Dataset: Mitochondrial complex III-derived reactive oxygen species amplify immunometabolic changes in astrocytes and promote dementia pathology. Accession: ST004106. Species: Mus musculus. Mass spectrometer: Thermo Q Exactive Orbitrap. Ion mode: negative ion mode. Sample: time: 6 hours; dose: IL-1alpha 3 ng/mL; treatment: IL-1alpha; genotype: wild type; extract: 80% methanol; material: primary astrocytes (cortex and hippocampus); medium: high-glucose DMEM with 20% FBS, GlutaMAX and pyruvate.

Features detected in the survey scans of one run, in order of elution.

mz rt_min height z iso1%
303.083 6.04 4.5e4 - -
279.039 6.06 1.3e5 1 10
301.026 6.06 8.8e4 - -
306.058 6.06 6.1e4 - -
227.997 6.08 2.7e4 - -
212.002 6.10 3.4e4 - -
177.022 6.12 1.3e5 - -
195.087 6.15 6.6e4 - -
201.015 6.15 5.7e4 - -
515.174 6.15 4.8e4 - -
463.008 6.15 3.0e4 - -
245.078 6.17 1.2e5 - -
144.103 6.17 6.1e4 - -
281.054 6.17 4.4e4 - -
141.011 6.17 3.6e4 - -
165.077 6.19 3.1e5 1 7
172.958 6.19 2.4e5 - -
225.098 6.19 1.5e5 - -
151.061 6.19 5.8e4 - -
146.908 6.19 4.3e4 - -
141.022 6.19 3.5e4 - -
254.948 6.19 3.3e4 - -
308.073 6.19 2.4e4 - -
514.672 6.21 9.1e4 1 24
305.099 6.21 4.6e4 - -
114.936 6.21 3.6e4 - -
161.082 6.23 2.4e5 1 8
201.035 6.23 5.4e4 - -
501.665 6.27 4.5e4 - -
231.978 6.30 4.3e4 - -
136.051 6.30 3.6e4 - -
329.021 6.30 2.9e4 - -
220.008 6.32 6.5e4 - -
141.023 6.34 3.5e4 - -
502.166 6.34 2.5e4 - -
359.046 6.36 6.0e4 1 22
217.021 6.36 4.4e4 - -
381.027 6.36 2.6e4 - -
525.041 6.36 2.5e4 - -
217.034 6.38 9.6e4 - -
